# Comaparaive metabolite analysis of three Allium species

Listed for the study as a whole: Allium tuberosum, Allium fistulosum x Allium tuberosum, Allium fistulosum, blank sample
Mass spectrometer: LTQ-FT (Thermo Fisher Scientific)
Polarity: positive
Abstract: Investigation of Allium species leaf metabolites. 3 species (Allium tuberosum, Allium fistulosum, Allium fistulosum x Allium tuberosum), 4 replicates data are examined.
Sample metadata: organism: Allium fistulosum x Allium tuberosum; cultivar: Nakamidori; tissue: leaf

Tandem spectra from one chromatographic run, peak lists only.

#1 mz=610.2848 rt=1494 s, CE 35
174.2255 : 3
195.1126 : 14
224.1716 : 2
236.1914 : 7
237.2219 : 2
336.4008 : 2
365.2683 : 12
366.2114 : 4
368.1924 : 11
369.2446 : 2
397.2678 : 100
398.3654 : 23
413.3723 : 2
434.1512 : 3
436.1759 : 14
437.2769 : 3
448.1860 : 98
449.1990 : 24
577.2891 : 25
578.2568 : 9
591.2968 : 2
592.3256 : 2

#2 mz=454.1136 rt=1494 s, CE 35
147.1715 : 1
162.0797 : 2
179.0826 : 8
202.1356 : 8
210.9657 : 2
219.0711 : 100
251.1100 : 11
273.0327 : 1
308.1407 : 10
324.9338 : 38
330.1139 : 2
348.1094 : 65
378.9680 : 7
380.0554 : 6
436.0377 : 3

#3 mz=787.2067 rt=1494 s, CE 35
287.2368 : 34
394.1087 : 16
462.4529 : 40
512.0838 : 23
521.1832 : 30
524.5356 : 19
564.8902 : 22
584.9844 : 18
624.5115 : 100
625.2847 : 28
637.5202 : 31
697.8022 : 20
699.0617 : 23
712.5574 : 18
715.8654 : 19
723.2278 : 28
725.6431 : 25
751.8771 : 38
754.9874 : 25
760.6489 : 29
768.4268 : 31
769.4364 : 96

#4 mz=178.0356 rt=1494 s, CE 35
88.0443 : 9
117.9949 : 3
122.1360 : 5
134.1150 : 1
135.0421 : 4
136.0765 : 4
137.0453 : 5
146.1476 : 100
151.1318 : 7
157.1040 : 18
160.1118 : 20
161.1862 : 3
161.8218 : 4
162.8744 : 2
166.0001 : 8
169.8205 : 10

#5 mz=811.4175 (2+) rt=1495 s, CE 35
666.0739 : 20
680.0639 : 78
681.0222 : 14
722.3609 : 12
723.0928 : 14
728.0309 : 7
736.2772 : 91
737.0209 : 100
737.9020 : 5
788.1015 : 32
789.1072 : 7
793.1516 : 14
793.8571 : 5
801.7277 : 9
994.4334 : 5
1065.4814 : 13
1066.4753 : 6
1164.5643 : 27
1165.5669 : 16
1166.7518 : 5
1221.6116 : 10
1222.6077 : 6

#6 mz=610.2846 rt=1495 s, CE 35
174.1000 : 2
195.1504 : 13
224.2182 : 3
236.1931 : 7
237.1549 : 2
336.3084 : 2
348.3756 : 2
365.2342 : 9
366.2647 : 4
368.1510 : 8
369.2326 : 2
397.2235 : 96
398.2730 : 21
413.3671 : 2
434.1793 : 3
436.1784 : 13
437.1697 : 2
448.1875 : 100
449.2303 : 20
577.2679 : 26
578.2838 : 8
592.2448 : 3

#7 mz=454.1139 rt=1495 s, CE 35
147.0222 : 1
162.0669 : 2
170.1989 : 1
179.0680 : 7
202.1290 : 8
219.1395 : 100
251.0994 : 10
273.2005 : 1
308.1174 : 10
324.9299 : 37
330.0989 : 2
348.1880 : 56
378.9784 : 6
380.1657 : 5
436.0710 : 2

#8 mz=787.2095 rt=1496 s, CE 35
357.8439 : 38
413.2173 : 26
558.9684 : 31
595.0661 : 33
604.9737 : 32
624.5738 : 80
625.4360 : 36
671.3126 : 30
697.1052 : 75
699.3834 : 31
700.3395 : 35
705.1625 : 68
722.7660 : 38
726.4335 : 35
736.8066 : 25
740.8535 : 25
752.1617 : 70
754.9857 : 95
755.8250 : 49
765.7155 : 56
768.5737 : 51
769.7676 : 100

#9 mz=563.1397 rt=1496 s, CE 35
249.1325 : 17
329.2232 : 54
353.2032 : 22
400.3802 : 21
416.4081 : 19
433.2836 : 32
439.2399 : 15
441.6987 : 20
471.4864 : 15
474.8459 : 14
475.6646 : 21
480.9836 : 14
481.8143 : 13
501.8500 : 38
516.8767 : 14
531.4608 : 20
533.6208 : 100
534.4920 : 49
544.7328 : 35
545.4170 : 36
549.2908 : 36
553.4608 : 19

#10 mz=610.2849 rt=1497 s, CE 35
174.0812 : 3
195.0706 : 14
224.2194 : 3
236.1351 : 8
336.1766 : 2
348.2589 : 3
365.2285 : 12
366.2711 : 4
368.1398 : 12
369.3124 : 2
380.1939 : 3
397.2277 : 96
398.2324 : 27
413.3071 : 2
434.1652 : 3
436.2031 : 13
437.2451 : 2
448.2028 : 100
449.2612 : 25
577.3052 : 23
578.2529 : 9
592.3067 : 4

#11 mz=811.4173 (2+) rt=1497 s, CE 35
308.2240 : 3
666.0129 : 9
680.1108 : 49
681.0391 : 7
722.3694 : 7
723.0739 : 8
727.6367 : 4
736.5772 : 100
737.5172 : 18
788.1546 : 16
792.7482 : 3
793.5840 : 8
794.4040 : 3
801.7797 : 7
994.4658 : 3
1065.4888 : 6
1066.5259 : 4
1164.5564 : 18
1165.6140 : 10
1166.5648 : 3
1221.6309 : 5
1222.5940 : 5

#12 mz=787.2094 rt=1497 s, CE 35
286.9218 : 24
365.0798 : 18
462.4241 : 42
491.5563 : 22
519.2646 : 23
547.7506 : 19
584.1127 : 34
591.3169 : 23
623.1191 : 27
624.4279 : 100
625.3758 : 66
650.0549 : 21
687.5665 : 19
703.1928 : 23
727.3681 : 20
741.9807 : 21
743.4282 : 23
755.4705 : 36
759.3596 : 31
762.4415 : 40
768.0742 : 26
769.2555 : 93

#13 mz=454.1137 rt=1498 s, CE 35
147.1284 : 1
162.0425 : 2
170.1960 : 1
179.1519 : 7
202.1367 : 6
219.0963 : 100
251.0058 : 10
273.1452 : 2
308.1545 : 11
325.0012 : 38
330.1573 : 2
348.1082 : 53
378.9506 : 7
380.0988 : 5
436.3022 : 1
439.0161 : 1
439.9600 : 2

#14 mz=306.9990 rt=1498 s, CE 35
175.1362 : 15
191.1243 : 12
207.2234 : 11
222.9846 : 15
234.0561 : 14
242.7276 : 16
244.2299 : 23
249.1013 : 16
260.9890 : 48
262.9023 : 50
264.0533 : 9
265.1186 : 49
266.1627 : 100
269.8925 : 17
270.9422 : 15
277.2759 : 20
278.1695 : 10
278.9580 : 59
279.7953 : 26
285.3040 : 12
289.1839 : 46
292.0410 : 56

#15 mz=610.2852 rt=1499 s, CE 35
174.1528 : 2
195.0995 : 15
196.1521 : 2
224.2592 : 2
236.1200 : 6
336.2384 : 2
365.2423 : 11
366.2346 : 5
368.1766 : 11
369.2441 : 2
397.2347 : 100
398.2104 : 21
404.2014 : 2
413.2470 : 2
434.2009 : 2
436.1839 : 14
448.2070 : 97
449.2835 : 23
577.3015 : 24
578.3288 : 8
591.2103 : 2
592.2588 : 4

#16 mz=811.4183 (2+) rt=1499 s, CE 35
666.0677 : 13
666.8737 : 3
680.0877 : 49
681.0978 : 8
722.6031 : 12
727.7076 : 3
736.5987 : 100
737.5609 : 15
788.1122 : 14
789.0555 : 3
793.2179 : 6
793.9610 : 3
801.3231 : 3
801.9794 : 4
994.4003 : 4
1065.4908 : 7
1066.5471 : 3
1164.4886 : 16
1165.4808 : 12
1166.5322 : 4
1221.5835 : 7
1222.5996 : 4

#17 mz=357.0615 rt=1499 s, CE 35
325.0395 : 12
339.0307 : 100
340.9662 : 15
342.9533 : 1

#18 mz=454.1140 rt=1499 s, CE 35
162.0457 : 3
179.0872 : 10
202.1318 : 10
219.1147 : 100
251.0927 : 10
275.9983 : 3
308.2008 : 10
324.9559 : 40
330.0909 : 4
331.1656 : 4
348.1226 : 54
371.1024 : 3
378.8485 : 11
380.1768 : 7
409.0267 : 3
423.0582 : 3
425.0368 : 3
435.3359 : 6
436.1059 : 5
438.0267 : 3
438.9479 : 15
440.0342 : 9

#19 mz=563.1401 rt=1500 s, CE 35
247.0451 : 17
311.2460 : 20
329.1019 : 77
395.2552 : 17
401.4072 : 17
416.4282 : 28
439.0099 : 29
471.3044 : 29
475.3175 : 33
476.1468 : 24
479.0830 : 17
481.3042 : 19
501.7821 : 39
513.4572 : 16
517.0221 : 26
533.5743 : 100
534.5776 : 47
536.6569 : 16
542.3196 : 44
544.0457 : 20
545.2007 : 71
549.0568 : 27

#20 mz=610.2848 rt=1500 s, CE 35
174.1463 : 2
192.2076 : 2
195.0478 : 15
224.1748 : 2
236.0867 : 7
365.1777 : 12
366.2800 : 5
368.2237 : 10
369.3216 : 3
397.2429 : 100
398.2372 : 23
404.2110 : 2
413.2759 : 2
434.2742 : 3
436.1845 : 16
437.1508 : 3
448.2221 : 98
449.1859 : 27
577.2614 : 23
578.3390 : 7
591.4252 : 2
592.2764 : 4

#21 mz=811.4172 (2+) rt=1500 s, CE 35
439.1948 : 2
665.8672 : 6
666.6528 : 7
679.8394 : 30
680.4935 : 33
722.6673 : 14
727.7836 : 5
736.5828 : 100
737.4642 : 20
787.8470 : 10
788.5768 : 9
793.1743 : 8
794.0842 : 2
801.7064 : 6
994.4605 : 5
1065.5098 : 7
1066.5137 : 5
1164.5509 : 18
1165.5083 : 10
1166.5432 : 3
1221.5284 : 6
1222.6013 : 4

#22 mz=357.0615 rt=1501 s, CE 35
325.0049 : 10
339.0804 : 100
341.0211 : 13
342.8648 : 1

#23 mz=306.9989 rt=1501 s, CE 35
130.1013 : 2
223.0086 : 1
244.1473 : 2
260.9333 : 5
262.8969 : 2
265.9000 : 100
278.9973 : 1
279.9966 : 1
282.7761 : 1
288.3413 : 2
292.1715 : 1

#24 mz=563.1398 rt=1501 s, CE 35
247.0206 : 18
311.2190 : 15
329.1229 : 75
353.2300 : 28
400.4659 : 27
416.2208 : 23
439.2155 : 19
471.5271 : 38
475.2354 : 51
501.9817 : 18
516.8610 : 16
519.2568 : 13
527.3204 : 18
531.6650 : 16
532.5234 : 15
533.6357 : 100
534.4816 : 69
542.6370 : 49
544.3492 : 31
545.1487 : 57
549.0594 : 21
554.4230 : 15

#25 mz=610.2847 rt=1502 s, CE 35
195.1467 : 15
224.2473 : 2
236.1259 : 8
336.2361 : 2
337.2205 : 2
348.2303 : 3
365.2242 : 12
366.2665 : 4
368.1413 : 10
369.2083 : 2
380.2056 : 2
397.2231 : 100
398.2089 : 25
434.1497 : 3
436.1691 : 16
437.2395 : 3
448.1937 : 100
449.2384 : 24
577.2878 : 22
578.3151 : 9
591.1530 : 2
592.1935 : 3

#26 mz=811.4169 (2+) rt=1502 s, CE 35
665.8463 : 6
666.6556 : 6
680.1065 : 47
681.0745 : 7
722.6121 : 13
723.4589 : 3
727.8746 : 5
736.6218 : 100
737.5327 : 14
788.1255 : 16
789.0561 : 3
793.1813 : 9
794.1474 : 3
801.8293 : 6
994.5179 : 3
1065.4709 : 6
1066.5023 : 4
1164.5806 : 16
1165.4985 : 7
1166.4658 : 4
1221.5916 : 6
1222.6063 : 4

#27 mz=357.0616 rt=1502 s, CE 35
325.1389 : 11
339.0408 : 100
340.9556 : 15
342.9634 : 2

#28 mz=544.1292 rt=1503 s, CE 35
179.0561 : 3
197.1480 : 5
202.0324 : 4
214.9460 : 10
219.0926 : 7
247.0019 : 2
273.1675 : 2
276.8929 : 2
295.0251 : 13
324.8557 : 2
330.1952 : 2
348.1624 : 100
393.1389 : 14
411.0999 : 7
422.0639 : 8
428.8647 : 6
454.0187 : 38
460.9868 : 3
486.0446 : 4
508.6218 : 2
525.3671 : 2
526.0330 : 3

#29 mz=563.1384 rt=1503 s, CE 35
247.1109 : 32
329.1064 : 100
400.4265 : 23
416.3740 : 23
439.0460 : 18
471.7975 : 20
475.2924 : 44
476.9440 : 23
482.2753 : 27
502.0134 : 41
517.0623 : 27
519.1132 : 33
527.1617 : 21
531.9549 : 23
533.4699 : 82
534.3649 : 87
542.6324 : 33
544.0372 : 40
545.0252 : 60
549.0574 : 21
549.7613 : 31
552.2160 : 20

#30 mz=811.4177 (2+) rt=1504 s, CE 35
308.1712 : 4
665.7880 : 9
666.5534 : 10
680.1479 : 52
680.9744 : 13
722.7264 : 15
723.6866 : 4
727.8206 : 3
736.6099 : 100
737.4277 : 22
788.1379 : 19
789.0612 : 7
793.5843 : 8
801.7336 : 9
994.4971 : 5
1065.4711 : 10
1066.5181 : 6
1164.4980 : 18
1165.5372 : 12
1166.4880 : 4
1221.5548 : 6
1222.5399 : 6

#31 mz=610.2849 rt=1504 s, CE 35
174.0953 : 2
192.1856 : 2
195.0519 : 13
224.1710 : 2
236.1617 : 8
336.0391 : 2
365.1747 : 10
366.1691 : 4
368.1555 : 13
369.2645 : 2
397.2208 : 97
398.2063 : 24
404.2488 : 2
434.2347 : 3
436.2633 : 12
437.2535 : 5
448.2170 : 100
449.2701 : 25
577.2739 : 21
578.2741 : 11
591.2142 : 2
592.2846 : 5

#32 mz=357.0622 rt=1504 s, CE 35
325.0331 : 10
339.0623 : 100
340.9498 : 13
342.8628 : 1

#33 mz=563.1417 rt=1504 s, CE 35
247.1496 : 31
329.1078 : 85
395.1255 : 18
401.0812 : 15
421.0460 : 20
475.6682 : 54
484.9371 : 18
501.4754 : 25
502.1164 : 16
516.8965 : 25
518.4037 : 15
519.3441 : 27
526.2358 : 14
531.7159 : 16
533.2646 : 27
534.1024 : 100
535.0051 : 30
541.8752 : 23
543.5724 : 19
544.7496 : 54
545.3702 : 34
548.9995 : 32

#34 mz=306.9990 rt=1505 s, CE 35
130.0071 : 4
187.1456 : 2
222.8463 : 4
234.8980 : 2
243.8819 : 3
246.9800 : 4
259.9824 : 1
261.0441 : 12
263.1284 : 14
264.0123 : 2
265.1830 : 12
265.9837 : 100
275.8236 : 6
276.7295 : 2
279.0632 : 10
280.0207 : 7
284.1723 : 2
289.1328 : 13
290.2730 : 2
291.1048 : 4
292.1424 : 6
298.7537 : 4

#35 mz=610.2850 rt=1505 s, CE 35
174.2172 : 2
195.0618 : 17
224.1131 : 4
236.1149 : 7
348.2454 : 2
354.2628 : 2
365.2201 : 12
366.1523 : 3
368.2562 : 9
369.2557 : 3
397.2184 : 94
398.2160 : 27
413.2037 : 2
434.2099 : 3
436.1738 : 16
437.1194 : 4
448.1518 : 100
449.1649 : 24
577.2341 : 22
578.3516 : 10
591.3049 : 2
592.1761 : 3

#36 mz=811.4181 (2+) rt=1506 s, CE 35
666.0342 : 12
679.8734 : 26
680.5854 : 33
681.4442 : 4
722.6037 : 11
723.5918 : 3
728.1612 : 5
736.6544 : 100
737.5367 : 19
787.8253 : 8
788.5345 : 15
793.1348 : 6
794.1451 : 5
801.7292 : 5
994.5974 : 3
995.5518 : 3
1065.5138 : 7
1066.5160 : 5
1164.5065 : 14
1165.4460 : 11
1221.5320 : 8
1222.5739 : 8

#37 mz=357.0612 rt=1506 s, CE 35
325.0796 : 11
339.0511 : 100
340.3548 : 1
341.0403 : 12
342.8847 : 2

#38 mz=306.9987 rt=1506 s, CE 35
130.0029 : 2
223.0786 : 1
244.0635 : 1
249.2131 : 1
261.1279 : 5
263.0132 : 2
265.8677 : 100
269.8583 : 2
278.8423 : 2
280.0376 : 3
282.9382 : 3
283.7785 : 4
288.3149 : 2
289.2111 : 4
292.1306 : 1

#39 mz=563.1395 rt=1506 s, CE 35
247.1253 : 25
329.1542 : 82
395.2128 : 16
400.4459 : 22
438.9933 : 23
465.4873 : 16
481.7791 : 18
502.0047 : 28
503.2997 : 21
516.9706 : 37
519.0092 : 40
526.7756 : 31
531.6979 : 32
533.4966 : 84
534.4346 : 100
536.0366 : 19
542.6090 : 62
544.5014 : 29
545.2337 : 52
549.3037 : 79
550.2678 : 21
553.3580 : 33

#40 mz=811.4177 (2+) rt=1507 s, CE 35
665.8114 : 6
666.5355 : 8
680.1024 : 45
681.1026 : 10
722.3956 : 6
723.0676 : 10
728.1507 : 4
736.5845 : 100
737.5159 : 20
788.1345 : 16
789.0562 : 5
793.6795 : 6
801.6902 : 8
987.5906 : 4
994.4504 : 5
1065.4044 : 6
1066.5083 : 5
1164.5942 : 15
1165.6008 : 10
1166.5916 : 4
1221.6146 : 7
1222.5320 : 4

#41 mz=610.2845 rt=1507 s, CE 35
174.1759 : 3
192.2014 : 2
195.1671 : 14
196.1886 : 2
224.1696 : 3
236.1328 : 7
354.3827 : 2
365.2446 : 11
366.2509 : 5
368.1602 : 10
369.2602 : 3
397.2793 : 99
398.2664 : 27
434.2040 : 3
436.0827 : 16
437.0734 : 3
448.1678 : 100
449.3083 : 23
577.2609 : 24
578.2676 : 8
591.2795 : 2
592.3010 : 4

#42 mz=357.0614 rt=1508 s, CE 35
325.0306 : 11
339.0311 : 100
341.0070 : 15
342.9263 : 2

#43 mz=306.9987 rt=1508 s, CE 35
130.0863 : 5
205.0255 : 2
212.9857 : 4
217.9037 : 2
219.1174 : 2
244.0610 : 2
247.1206 : 4
247.9857 : 3
249.2605 : 2
251.1790 : 4
260.9940 : 11
263.0279 : 7
265.8517 : 100
278.9529 : 10
279.9694 : 5
281.0458 : 4
283.8459 : 8
288.1682 : 10
289.0642 : 13
290.9344 : 6
292.8753 : 2
299.0707 : 11

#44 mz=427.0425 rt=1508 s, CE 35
230.9580 : 3
265.1009 : 8
278.1099 : 12
286.9603 : 4
325.1103 : 3
336.3501 : 4
337.2004 : 6
339.0681 : 3
340.9621 : 2
351.3054 : 4
367.1717 : 2
372.2482 : 3
382.0727 : 4
383.2410 : 3
390.9924 : 20
394.9193 : 10
397.3623 : 2
408.4241 : 9
409.1669 : 39
410.9779 : 100
412.0076 : 10
413.0236 : 4

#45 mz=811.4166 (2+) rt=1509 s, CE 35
666.1307 : 18
667.1331 : 7
679.8495 : 44
680.5460 : 40
722.6632 : 19
728.4703 : 6
736.3830 : 100
737.0579 : 81
787.8306 : 19
788.5825 : 17
793.4333 : 7
794.0551 : 7
801.6893 : 9
987.7589 : 7
994.4690 : 7
1065.5365 : 12
1066.5076 : 6
1164.5372 : 29
1165.5505 : 19
1166.6676 : 6
1221.5325 : 12
1222.5553 : 7

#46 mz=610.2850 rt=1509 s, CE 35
174.1707 : 2
195.0955 : 13
224.1321 : 3
236.1269 : 8
336.3141 : 3
348.1882 : 2
354.3408 : 2
365.2139 : 13
366.1744 : 4
368.2089 : 11
397.2667 : 100
398.2864 : 25
434.1541 : 4
436.1763 : 15
437.3142 : 4
448.2298 : 98
449.3044 : 25
560.1364 : 2
577.3055 : 25
578.3193 : 8
591.2901 : 2
592.1873 : 4

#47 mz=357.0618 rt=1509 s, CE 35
325.1040 : 11
339.0519 : 100
341.0307 : 13

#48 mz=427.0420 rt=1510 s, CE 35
216.8404 : 3
230.9002 : 6
247.0719 : 2
261.0169 : 6
265.1501 : 9
278.1617 : 8
283.0825 : 3
286.9309 : 5
322.9874 : 4
325.2915 : 4
337.0504 : 8
351.0908 : 2
354.7628 : 2
361.2512 : 2
382.9612 : 3
390.9306 : 12
394.9105 : 8
399.0478 : 2
408.9945 : 47
410.1378 : 9
411.0235 : 100
411.9914 : 6

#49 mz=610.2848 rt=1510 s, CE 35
174.2010 : 3
195.0664 : 15
224.1666 : 3
236.2096 : 8
348.2913 : 2
365.2164 : 13
366.1596 : 4
368.2452 : 10
369.2950 : 2
380.1675 : 2
397.2241 : 96
398.2334 : 27
413.2446 : 2
434.1822 : 3
436.2552 : 13
437.1997 : 3
448.2118 : 100
449.2070 : 25
577.3150 : 23
578.3666 : 9
591.2303 : 4
592.1834 : 4

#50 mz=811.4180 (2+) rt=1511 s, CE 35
665.8323 : 12
666.5030 : 10
680.0683 : 80
680.9318 : 19
722.6211 : 25
727.7111 : 8
736.2944 : 100
736.9309 : 83
737.5529 : 32
788.1116 : 31
789.0034 : 9
793.1456 : 15
794.0463 : 9
801.7195 : 10
987.5952 : 7
1065.5187 : 12
1066.5137 : 8
1164.5184 : 32
1165.5110 : 18
1166.5665 : 6
1221.5364 : 12
1222.6057 : 8

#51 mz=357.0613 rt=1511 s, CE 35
325.0958 : 11
339.0750 : 100
341.1002 : 12
343.0457 : 1

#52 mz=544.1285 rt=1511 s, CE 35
162.1234 : 1
179.0933 : 3
180.9789 : 1
197.1419 : 3
202.0950 : 2
215.1261 : 5
219.1773 : 9
247.0123 : 1
294.9554 : 11
330.2187 : 2
348.1208 : 100
393.0659 : 7
411.0710 : 4
422.0378 : 10
428.3979 : 2
429.1581 : 3
453.9866 : 18
461.0590 : 5
486.0099 : 4
500.3487 : 2
508.6620 : 2
525.9428 : 6

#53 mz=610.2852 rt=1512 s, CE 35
174.2145 : 2
195.0962 : 13
196.0758 : 2
224.1498 : 2
236.1076 : 6
337.2940 : 2
354.1447 : 2
365.2117 : 10
366.1416 : 6
368.1290 : 11
369.2298 : 2
380.3152 : 2
397.2038 : 95
398.2211 : 29
434.1182 : 2
436.2197 : 15
437.1935 : 4
448.2364 : 100
449.2217 : 31
577.2741 : 23
578.3286 : 8
592.2363 : 3

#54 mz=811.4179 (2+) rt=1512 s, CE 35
665.7398 : 10
666.5355 : 13
680.0891 : 76
680.9993 : 13
722.6556 : 27
728.1100 : 10
736.3456 : 100
737.0429 : 90
737.9252 : 10
788.0743 : 31
789.0910 : 9
793.5972 : 15
801.7896 : 10
987.7165 : 7
994.4363 : 5
1042.4895 : 5
1065.5421 : 12
1066.5273 : 9
1164.5427 : 25
1165.5385 : 17
1221.5686 : 11
1222.6414 : 7

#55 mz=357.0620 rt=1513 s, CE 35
325.0625 : 11
339.0709 : 100
340.9856 : 15
343.0191 : 2

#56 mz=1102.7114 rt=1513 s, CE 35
339.1853 : 10
391.1928 : 6
485.2915 : 29
486.2092 : 23
487.2443 : 6
504.1364 : 7
514.3555 : 6
607.3002 : 13
608.3197 : 9
647.4119 : 28
648.4442 : 20
665.2476 : 100
666.3400 : 80
891.3162 : 6
892.2926 : 13
893.2416 : 6
970.5107 : 5
989.4102 : 5
1043.6154 : 12
1044.5135 : 30
1083.6777 : 11
1084.5569 : 42

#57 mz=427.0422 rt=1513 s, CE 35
217.0050 : 3
230.9923 : 3
261.0320 : 7
265.1877 : 4
278.1331 : 6
287.1195 : 7
322.8874 : 2
325.2204 : 4
337.1888 : 7
340.3788 : 2
351.2236 : 3
361.1631 : 2
367.2364 : 2
369.2379 : 2
382.8856 : 3
391.2079 : 6
395.0454 : 6
396.0356 : 3
408.4900 : 10
409.1664 : 31
410.9667 : 100
412.0089 : 7

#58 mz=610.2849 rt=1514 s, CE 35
174.0918 : 3
195.0611 : 14
196.0666 : 2
224.2589 : 2
236.2749 : 7
336.2750 : 2
365.2257 : 12
366.3157 : 4
368.1802 : 12
369.2864 : 2
397.2167 : 98
398.2307 : 29
404.2521 : 2
434.3184 : 2
436.1904 : 15
437.2769 : 3
448.2029 : 100
449.2513 : 25
577.2977 : 23
578.3199 : 10
591.3029 : 3
592.3094 : 4

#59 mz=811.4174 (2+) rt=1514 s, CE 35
666.1036 : 25
679.8289 : 48
680.4881 : 43
722.6647 : 26
723.5242 : 5
727.9168 : 8
736.3161 : 100
737.0528 : 90
737.9529 : 7
787.8871 : 17
788.7265 : 14
793.1806 : 13
794.0485 : 10
801.5902 : 9
987.6348 : 5
994.4075 : 7
1065.4723 : 12
1066.4655 : 6
1164.5485 : 25
1165.5410 : 17
1221.5970 : 10
1222.5968 : 6

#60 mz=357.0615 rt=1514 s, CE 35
325.0534 : 10
339.0813 : 100
341.0013 : 15
343.0800 : 1
